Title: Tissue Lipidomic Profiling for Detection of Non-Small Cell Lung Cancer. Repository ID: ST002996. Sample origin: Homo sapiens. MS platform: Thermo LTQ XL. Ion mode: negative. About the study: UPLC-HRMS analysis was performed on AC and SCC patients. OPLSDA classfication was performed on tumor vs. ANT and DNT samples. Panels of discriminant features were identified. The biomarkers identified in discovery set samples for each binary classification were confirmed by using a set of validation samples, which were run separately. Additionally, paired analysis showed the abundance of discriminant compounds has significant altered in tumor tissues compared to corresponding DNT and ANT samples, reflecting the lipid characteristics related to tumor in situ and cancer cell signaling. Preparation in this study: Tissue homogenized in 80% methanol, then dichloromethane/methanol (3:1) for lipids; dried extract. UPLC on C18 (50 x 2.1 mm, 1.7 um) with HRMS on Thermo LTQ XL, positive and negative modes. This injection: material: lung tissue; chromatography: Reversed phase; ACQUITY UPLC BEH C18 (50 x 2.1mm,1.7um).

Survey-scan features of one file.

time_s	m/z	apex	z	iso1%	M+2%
217	807.5371	6.8e4	-	-	-
217	915.5248	4.7e4	-	-	-
217	168.9884	4.6e4	-	-	-
217	198.0411	4.4e4	-	-	-
218	901.5437	2.2e5	1	47	-
218	717.5199	1.8e5	1	38	-
218	730.5035	1.2e5	-	-	-
218	753.5184	1.1e5	-	-	-
218	800.5078	8.7e4	1	40	-
218	174.8279	5.0e4	-	-	-
218	228.7981	4.5e4	-	-	-
219	636.4614	8.6e4	-	-	-
219	116.0339	7.6e4	-	-	-
219	103.0386	6.1e4	-	-	-
219	280.9829	4.5e4	-	-	-
221	841.5034	1.6e5	1	85	-
221	236.0285	8.5e4	-	-	-
221	115.0387	5.7e4	-	-	-
221	151.0389	4.5e4	-	-	-
223	826.5242	1.3e5	1	47	-
223	824.5090	7.6e4	-	-	-
224	158.0713	8.3e4	-	-	-
224	731.5063	7.9e4	-	-	-
224	546.3926	6.2e4	-	-	-
224	803.5299	5.5e4	-	-	-
224	210.0666	4.8e4	-	-	-
224	161.0709	4.3e4	-	-	-
225	176.9612	7.6e4	-	-	-
225	442.1205	4.8e4	-	-	-
225	301.0556	4.5e4	-	-	-
226	888.5952	1.5e5	1	41	-
226	158.0812	1.0e5	-	-	-
226	197.0659	9.9e4	-	-	-
226	159.0553	9.6e4	-	-	-
226	918.5758	6.5e4	1	67	-
226	776.4868	4.9e4	-	-	-
226	117.0445	4.8e4	-	-	-
227	501.0919	5.8e4	-	-	-
227	178.0249	4.8e4	-	-	-
229	836.5666	3.5e5	1	49	16
229	229.0249	6.1e4	-	-	-
229	828.5756	5.7e4	-	-	-
229	712.4922	4.9e4	-	-	-
230	219.0409	8.0e4	-	-	-
230	827.5647	5.9e4	-	-	-
230	904.5914	5.0e4	-	-	-
230	555.4417	5.0e4	-	-	-
231	762.5086	4.4e5	1	51	-
232	820.5703	1.9e5	1	48	-
232	735.5062	1.9e5	-	-	-
232	355.3219	1.1e5	-	-	-
232	381.3375	9.3e4	-	-	-
232	714.5085	4.8e4	-	-	-
233	789.5274	6.0e4	-	-	-
233	241.0726	4.8e4	-	-	-
233	224.0460	4.6e4	-	-	-
235	854.4978	9.0e4	1	61	-
235	125.0231	5.3e4	-	-	-
235	230.0566	4.6e4	-	-	-
238	446.3767	4.1e5	1	31	-
238	117.0194	9.9e4	-	-	-
238	170.0714	9.7e4	-	-	-
238	821.5009	5.7e4	-	-	-
238	294.1792	5.6e4	-	-	-
238	828.5387	5.0e4	-	-	-
238	180.0301	4.9e4	-	-	-
238	724.9103	4.7e4	-	-	-
238	366.9401	4.3e4	-	-	-
239	493.3724	7.0e4	-	-	-
239	790.5366	5.4e4	-	-	-
239	131.0431	4.6e4	-	-	-
239	160.9982	4.2e4	-	-	-
240	705.5198	8.5e4	-	-	-
241	867.5205	1.2e5	1	54	-
241	753.4923	7.2e4	-	-	-
241	144.9906	5.1e4	-	-	-
242	725.4772	6.2e4	-	-	-
242	174.8279	5.7e4	-	-	-
242	280.9829	5.1e4	-	-	-
242	146.0712	4.6e4	-	-	-
244	846.5869	5.6e5	1	47	17
245	793.5028	4.0e5	-	-	-
245	858.5510	3.7e5	1	51	-
245	112.9802	8.9e4	-	-	-
245	744.4907	6.9e4	-	-	-
245	297.2435	5.7e4	-	-	-
245	197.0823	5.6e4	-	-	-
246	768.5196	6.8e4	-	-	-
246	930.5693	6.4e4	-	-	-
246	172.0143	4.5e4	-	-	-
247	763.5618	1.3e5	-	-	-
247	905.5194	1.2e5	1	66	-
247	187.0410	6.2e4	-	-	-
247	250.0443	6.1e4	-	-	-
247	234.0780	5.1e4	-	-	-
247	232.0622	5.0e4	-	-	-
247	204.0296	4.9e4	-	-	-
247	804.5208	4.8e4	-	-	-
247	707.5112	4.7e4	-	-	-
247	280.0927	4.5e4	-	-	-
247	173.0711	4.2e4	-	-	-
249	117.0445	5.3e4	-	-	-
249	145.0858	5.0e4	-	-	-
250	868.5714	3.3e5	1	50	-
250	147.0552	1.1e5	-	-	-
250	775.5334	1.1e5	-	-	-
250	117.0194	1.0e5	-	-	-
250	903.4635	6.9e4	2	92	-
250	305.0504	4.4e4	-	-	-
250	731.5355	4.3e4	-	-	-
250	200.0569	4.2e4	-	-	-
251	870.5871	3.5e5	1	48	-
251	840.5403	1.7e5	1	60	-
251	185.0816	6.0e4	-	-	-
251	249.9778	5.1e4	-	-	-
251	652.4565	4.9e4	-	-	-
251	894.5864	4.4e4	-	-	-
251	129.0445	4.3e4	-	-	-
252	112.9810	1.1e5	-	-	-
252	887.6497	8.4e4	1	51	-
252	191.0353	5.8e4	-	-	-
254	208.0257	7.0e4	-	-	-
254	199.0253	4.5e4	-	-	-
254	902.5478	4.5e4	-	-	-
255	233.1542	5.8e4	-	-	-
255	251.0572	4.6e4	-	-	-
256	758.5346	1.3e5	1	54	-
256	171.0554	6.2e4	-	-	-
256	303.2330	4.4e4	-	-	-
256	180.0300	4.2e4	-	-	-
257	843.5186	7.9e4	-	-	-
257	187.9410	5.3e4	-	-	-
257	470.0248	5.1e4	-	-	-
258	774.5298	2.2e5	-	-	-
258	804.5407	7.7e4	-	-	-
258	362.7145	4.6e4	-	-	-
258	803.5280	4.4e4	-	-	-
259	881.5199	2.3e5	-	-	-
259	761.5455	8.8e4	-	-	-
259	215.8371	8.6e4	-	-	-
259	187.0410	5.2e4	-	-	-
259	262.0733	4.8e4	-	-	-
259	256.9550	4.4e4	-	-	-
261	869.5340	6.1e4	1	84	-
261	558.4610	5.2e4	-	-	-
263	802.5247	9.4e4	-	-	-
263	174.8281	7.3e4	-	-	-
263	889.6000	7.0e4	-	-	-
263	705.4952	5.0e4	-	-	-
263	262.7687	5.0e4	-	-	-
263	161.0710	4.4e4	-	-	-
264	112.9804	1.0e5	-	-	-
264	823.5335	7.3e4	-	-	-
264	311.1156	4.9e4	-	-	-
264	812.5146	4.2e4	-	-	-
265	136.0504	2.0e5	-	-	-
265	902.5795	8.7e4	1	72	-
265	144.0654	7.8e4	-	-	-
265	807.5382	4.9e4	-	-	-
265	871.6544	4.3e4	-	-	-
266	106.0397	2.4e5	-	-	-
266	917.5408	1.8e5	1	35	-
266	855.5055	6.1e4	-	-	-
267	557.4578	1.4e5	-	-	-
267	156.0303	5.7e4	-	-	-
267	125.0344	5.2e4	-	-	-
267	262.0446	5.2e4	-	-	-
267	294.0345	5.0e4	-	-	-
267	124.0027	4.4e4	-	-	-
269	898.5614	1.7e5	1	52	-
269	884.5667	1.2e5	1	40	-
269	869.6398	6.8e4	-	-	-
269	831.5026	6.3e4	-	-	-
269	208.0510	4.8e4	-	-	-
269	140.0341	4.3e4	-	-	-
270	109.0393	3.8e5	-	-	-
270	857.5191	3.3e5	1	49	-
270	790.5395	6.9e4	-	-	-
270	914.5909	4.9e4	-	-	-
271	788.5250	1.4e5	1	35	-
271	112.9884	8.5e4	-	-	-
271	122.0428	6.0e4	-	-	-
271	709.5071	5.1e4	-	-	-
271	177.0403	4.6e4	-	-	-
271	149.0457	4.4e4	-	-	-
272	848.5456	1.4e5	1	50	-
272	526.4477	1.2e5	-	-	-
272	594.4356	9.9e4	-	-	-
272	713.5215	6.2e4	-	-	-
272	842.5181	4.8e4	-	-	-
272	809.5535	4.7e4	-	-	-
273	787.5242	1.4e5	-	-	-
273	659.5118	1.4e5	1	50	-
273	303.2331	4.8e4	-	-	-
273	146.9601	4.4e4	-	-	-
274	767.4873	1.1e5	-	-	-
274	143.0702	5.6e4	-	-	-
274	192.0305	5.1e4	-	-	-
276	720.8978	3.7e5	2	66	-
276	722.4990	3.1e5	1	46	-
